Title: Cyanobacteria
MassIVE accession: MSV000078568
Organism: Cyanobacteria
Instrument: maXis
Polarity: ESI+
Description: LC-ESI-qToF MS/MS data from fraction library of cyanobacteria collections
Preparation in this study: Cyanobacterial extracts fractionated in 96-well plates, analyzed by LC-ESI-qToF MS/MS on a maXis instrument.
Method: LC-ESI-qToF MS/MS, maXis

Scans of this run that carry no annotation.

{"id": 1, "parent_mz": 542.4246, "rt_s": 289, "mz_array": [107.970,200.961,270.977,440.883,498.495,500.507,507.487,509.998,521.793,530.194], "intensity_array": [55,53,53,79,98,67,62,100,62,52]}

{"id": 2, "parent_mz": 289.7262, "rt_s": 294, "mz_array": [98.097,121.065,142.059,142.122,158.119,160.131,272.151,273.107,273.215,281.157], "intensity_array": [22,100,23,21,19,25,48,32,40,58]}

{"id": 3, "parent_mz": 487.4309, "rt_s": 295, "mz_array": [121.065,158.973,163.091,164.106,165.110,183.134,346.237,374.233,375.235,424.174], "intensity_array": [10,8,11,100,40,9,16,100,22,8]}

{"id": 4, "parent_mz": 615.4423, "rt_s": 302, "mz_array": [192.075,220.936,313.153,334.163,366.853,378.960,485.982,509.504,516.240,558.868], "intensity_array": [62,66,57,49,57,54,56,56,100,51]}

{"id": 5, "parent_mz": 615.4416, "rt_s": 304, "mz_array": [215.113,368.176,379.890,400.053,404.807,451.161,458.885,515.248,516.244,535.117], "intensity_array": [59,100,42,63,47,50,46,63,53,44]}

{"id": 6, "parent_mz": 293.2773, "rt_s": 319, "mz_array": [149.020,150.033,159.121,160.132,161.137,223.202,271.082,273.219,274.218,291.193], "intensity_array": [68,45,47,90,65,55,47,100,56,54]}

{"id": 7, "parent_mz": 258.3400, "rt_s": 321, "mz_array": [109.103,123.119,151.110,173.938,189.162,190.173,200.014,207.172,256.262,256.300], "intensity_array": [31,73,44,29,100,39,31,72,76,39]}

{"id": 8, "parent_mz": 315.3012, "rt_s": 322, "mz_array": [149.060,205.074,251.220,271.924,287.942,311.956,313.128,313.168,313.209,313.322], "intensity_array": [27,36,30,27,27,43,35,38,100,30]}

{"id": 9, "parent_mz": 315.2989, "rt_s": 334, "mz_array": [132.080,176.026,210.123,214.930,246.950,272.142,281.143,290.154,296.151,313.208], "intensity_array": [59,69,64,66,65,63,75,89,57,100]}

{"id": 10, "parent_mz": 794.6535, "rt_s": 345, "mz_array": [107.966,294.930,403.148,511.311,517.218,695.404,697.489,722.411,723.412,790.841], "intensity_array": [44,41,41,37,39,41,41,100,54,42]}

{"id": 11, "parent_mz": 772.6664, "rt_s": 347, "mz_array": [180.100,198.112,235.132,311.197,349.209,449.257,480.308,564.357,632.413,770.361], "intensity_array": [79,100,50,62,51,68,53,50,51,49]}

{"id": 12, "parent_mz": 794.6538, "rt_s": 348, "mz_array": [565.329,643.373,651.396,697.415,709.389,722.407,723.410,724.415,750.466,766.471], "intensity_array": [8,9,10,8,8,100,38,17,8,13]}

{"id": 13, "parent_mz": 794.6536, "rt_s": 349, "mz_array": [544.315,579.358,625.351,652.405,695.397,698.421,722.407,723.412,724.412,767.466], "intensity_array": [7,7,10,8,11,6,100,40,14,10]}

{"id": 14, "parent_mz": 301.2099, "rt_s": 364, "mz_array": [132.090,158.075,169.100,170.981,184.973,221.106,253.191,258.280,276.265,299.260], "intensity_array": [42,41,42,43,48,39,46,100,39,45]}

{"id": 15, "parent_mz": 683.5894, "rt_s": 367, "mz_array": [226.955,243.121,314.036,337.096,362.926,530.872,563.808,601.262,607.057,662.479], "intensity_array": [92,96,86,100,92,96,92,88,94,94]}

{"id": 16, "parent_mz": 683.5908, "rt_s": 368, "mz_array": [292.236,320.932,382.917,517.105,524.884,577.134,606.337,662.090,680.483,681.871], "intensity_array": [79,79,76,73,100,77,94,70,89,73]}

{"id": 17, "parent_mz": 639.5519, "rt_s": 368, "mz_array": [132.067,165.001,222.897,226.953,285.240,413.274,513.270,568.329,590.765,594.834], "intensity_array": [100,80,82,82,92,84,84,82,92,96]}

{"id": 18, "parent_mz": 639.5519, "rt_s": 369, "mz_array": [189.083,244.115,249.014,311.145,315.809,503.861,513.252,553.304,569.099,607.789], "intensity_array": [35,39,33,39,44,35,33,100,33,35]}

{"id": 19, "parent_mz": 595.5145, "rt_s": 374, "mz_array": [112.955,123.121,155.070,183.120,242.920,345.208,434.921,507.800,538.498,590.950], "intensity_array": [84,81,92,76,81,87,95,73,76,100]}

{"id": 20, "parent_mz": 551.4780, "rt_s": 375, "mz_array": [148.084,155.068,156.077,230.112,259.112,335.061,379.774,453.019,457.238,545.692], "intensity_array": [89,87,85,89,85,100,96,81,98,83]}

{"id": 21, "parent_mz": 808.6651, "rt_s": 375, "mz_array": [158.964,175.956,191.011,430.851,558.328,666.271,721.199,736.423,769.518,778.447], "intensity_array": [45,54,63,46,45,48,58,100,45,53]}

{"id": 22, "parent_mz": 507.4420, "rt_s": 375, "mz_array": [139.078,140.077,212.120,229.099,266.966,284.928,293.142,381.191,421.222,461.127], "intensity_array": [51,54,55,46,51,47,51,61,100,57]}

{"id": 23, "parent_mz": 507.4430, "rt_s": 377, "mz_array": [155.064,164.106,192.101,201.118,381.185,392.275,421.223,452.959,463.274,504.432], "intensity_array": [90,59,64,67,64,66,100,57,76,62]}

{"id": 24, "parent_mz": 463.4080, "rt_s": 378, "mz_array": [134.096,141.159,142.052,168.966,175.102,207.064,282.047,375.250,447.407,458.178], "intensity_array": [75,75,91,77,81,100,89,81,81,98]}

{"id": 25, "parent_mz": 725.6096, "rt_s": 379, "mz_array": [135.001,219.091,227.874,246.115,516.303,565.146,612.359,613.362,614.363,722.501], "intensity_array": [14,12,12,13,13,13,100,64,16,18]}

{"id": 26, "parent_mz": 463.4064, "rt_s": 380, "mz_array": [186.088,257.960,287.156,337.157,343.892,381.870,411.157,420.187,440.143,442.195], "intensity_array": [70,73,78,100,61,78,73,81,80,86]}

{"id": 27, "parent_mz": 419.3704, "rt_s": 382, "mz_array": [127.150,166.092,247.904,276.021,293.138,293.176,314.189,317.173,351.156,377.200], "intensity_array": [67,56,52,62,53,100,59,61,58,71]}

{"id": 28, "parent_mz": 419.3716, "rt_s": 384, "mz_array": [135.004,153.124,171.069,285.113,287.814,293.137,323.794,337.239,350.902,357.260], "intensity_array": [56,68,56,54,49,100,56,55,52,49]}

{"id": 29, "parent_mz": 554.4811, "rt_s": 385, "mz_array": [138.094,177.111,206.161,216.094,271.147,313.142,389.294,433.751,551.356,552.357], "intensity_array": [29,23,23,24,23,23,22,24,74,100]}

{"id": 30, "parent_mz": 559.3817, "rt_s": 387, "mz_array": [129.050,135.045,138.093,166.088,245.145,248.090,276.196,420.885,426.348,523.286], "intensity_array": [49,41,87,54,41,100,45,46,47,79]}

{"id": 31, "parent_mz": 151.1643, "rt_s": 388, "mz_array": [50.013,120.079,121.083,132.003,134.098,135.103,136.106,137.120], "intensity_array": [12,23,12,11,9,100,33,10]}

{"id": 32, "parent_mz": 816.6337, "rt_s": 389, "mz_array": [217.046,285.136,301.205,574.813,596.267,598.350,641.150,741.414,772.462,813.774], "intensity_array": [86,68,75,70,68,71,86,100,81,70]}

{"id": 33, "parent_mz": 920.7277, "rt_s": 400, "mz_array": [216.957,294.938,431.948,537.262,677.968,678.972,724.330,789.995,841.071,863.598], "intensity_array": [67,55,86,61,100,56,61,92,61,80]}

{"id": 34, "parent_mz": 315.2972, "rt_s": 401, "mz_array": [131.083,214.928,225.041,234.904,235.130,237.188,255.062,273.948,313.215], "intensity_array": [35,46,34,45,30,36,29,31,100]}

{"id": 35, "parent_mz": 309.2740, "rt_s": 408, "mz_array": [111.118,161.097,177.129,221.151,239.920,262.002,268.091,271.048,307.114,307.188], "intensity_array": [75,55,71,100,63,72,55,59,56,60]}

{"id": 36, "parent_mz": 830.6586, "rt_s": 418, "mz_array": [245.113,365.244,382.864,407.102,426.157,452.212,708.366,709.354,756.422,827.988], "intensity_array": [44,46,50,48,44,71,100,57,51,44]}

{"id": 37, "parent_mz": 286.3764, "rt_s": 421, "mz_array": [90.983,128.145,153.128,212.000,217.111,232.941,237.215,278.219,284.292,284.334], "intensity_array": [35,32,36,30,33,29,32,35,35,100]}

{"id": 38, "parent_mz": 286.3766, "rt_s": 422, "mz_array": [123.113,128.106,177.168,199.165,220.939,247.125,268.298,269.035,284.292,284.329], "intensity_array": [31,36,31,34,37,42,31,31,60,100]}

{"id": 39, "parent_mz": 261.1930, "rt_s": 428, "mz_array": [122.057,153.057,185.158,193.201,208.907,209.154,259.075,259.116,259.154,259.278], "intensity_array": [27,22,33,28,23,23,33,28,30,100]}

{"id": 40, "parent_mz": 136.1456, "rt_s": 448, "mz_array": [106.071,108.080,117.059,117.158,120.080,121.089,121.110,123.085,134.072,134.118], "intensity_array": [21,28,27,18,33,100,31,28,22,28]}

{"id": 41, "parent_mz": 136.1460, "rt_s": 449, "mz_array": [113.155,116.105,120.076,121.088,122.093,134.095], "intensity_array": [39,52,27,100,33,23]}

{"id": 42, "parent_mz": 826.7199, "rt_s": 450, "mz_array": [109.098,282.960,406.172,515.264,516.267,630.326,748.967,762.758,763.500,823.524], "intensity_array": [44,55,66,64,73,100,44,73,49,44]}

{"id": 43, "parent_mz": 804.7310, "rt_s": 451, "mz_array": [281.135,366.183,439.351,440.352,459.302,477.316,493.275,524.414,689.471,690.466], "intensity_array": [58,46,100,40,55,32,58,34,76,50]}

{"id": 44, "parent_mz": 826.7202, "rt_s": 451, "mz_array": [203.065,334.161,388.164,406.176,493.286,515.264,517.265,630.328,630.377,631.342], "intensity_array": [28,42,26,51,28,100,38,54,26,28]}

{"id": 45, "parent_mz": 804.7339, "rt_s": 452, "mz_array": [116.071,128.106,156.104,312.267,366.188,439.352,493.285,689.465,690.466,691.473], "intensity_array": [24,24,44,24,62,56,53,100,53,29]}

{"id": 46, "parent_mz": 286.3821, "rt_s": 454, "mz_array": [109.102,121.023,137.131,144.101,211.101,214.136,215.203,268.310,284.298,284.330], "intensity_array": [27,25,27,28,27,25,24,25,65,100]}

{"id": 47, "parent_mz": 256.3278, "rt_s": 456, "mz_array": [123.017,130.130,149.904,160.911,193.102,197.109,197.135,215.198,222.135,254.190], "intensity_array": [87,91,78,80,80,75,91,75,100,76]}

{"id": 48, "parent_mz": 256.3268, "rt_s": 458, "mz_array": [102.086,133.049,162.112,167.066,175.145,177.165,181.077,213.014,226.157,235.907], "intensity_array": [83,77,100,87,81,81,74,77,83,94]}

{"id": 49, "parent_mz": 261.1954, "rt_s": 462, "mz_array": [158.963,191.015,191.122,194.928,259.111,259.285], "intensity_array": [52,63,56,44,100,72]}

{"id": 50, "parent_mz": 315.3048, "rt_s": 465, "mz_array": [171.001,184.899,230.009,244.993,263.099,299.292,313.170,313.205,313.367], "intensity_array": [100,71,57,51,69,53,57,74,94]}

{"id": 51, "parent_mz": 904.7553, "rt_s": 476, "mz_array": [226.950,244.994,270.942,437.197,538.254,593.279,594.276,687.745,708.339,794.796], "intensity_array": [45,26,25,26,36,56,26,26,100,29]}

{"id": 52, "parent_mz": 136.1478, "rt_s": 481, "mz_array": [116.003,116.106,120.078,121.088,134.080], "intensity_array": [19,15,20,100,22]}

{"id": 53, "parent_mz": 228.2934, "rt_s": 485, "mz_array": [158.958,161.967,163.945,181.946,182.127,196.121,201.019,203.941,204.962,207.136], "intensity_array": [82,84,89,80,79,77,95,90,72,100]}

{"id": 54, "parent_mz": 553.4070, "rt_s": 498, "mz_array": [128.056,132.984,256.101,347.843,349.898,415.057,466.542,529.318,551.352,551.659], "intensity_array": [21,26,22,26,21,22,21,22,100,23]}

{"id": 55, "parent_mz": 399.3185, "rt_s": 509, "mz_array": [265.963,271.154,284.126,284.932,288.861,351.855,356.134,357.141,370.929,397.742], "intensity_array": [74,100,90,77,77,74,74,79,73,74]}

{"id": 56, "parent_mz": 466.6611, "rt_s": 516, "mz_array": [127.034,194.935,268.866,288.916,291.037,305.851,320.191,391.852,410.865,464.280], "intensity_array": [80,75,65,70,88,93,100,100,77,80]}

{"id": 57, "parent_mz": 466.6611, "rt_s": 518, "mz_array": [127.039,226.950,243.939,256.210,381.161,430.922,437.198,446.369,463.773,464.272], "intensity_array": [66,54,58,57,53,63,55,63,66,100]}

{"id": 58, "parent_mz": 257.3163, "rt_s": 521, "mz_array": [97.103,101.060,103.075,109.105,117.094,164.162,173.154,179.100,201.165,228.147], "intensity_array": [51,43,70,82,66,43,100,43,43,48]}

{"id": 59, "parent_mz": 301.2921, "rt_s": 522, "mz_array": [95.094,179.180,232.086,232.107,239.247,240.198,240.244,258.251,276.269,287.151], "intensity_array": [19,20,20,22,21,20,20,100,25,22]}

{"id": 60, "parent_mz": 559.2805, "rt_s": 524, "mz_array": [123.096,300.979,301.062,301.212,302.216,305.170,363.147,373.103,440.263,531.292], "intensity_array": [7,7,11,100,27,7,7,7,7,7]}
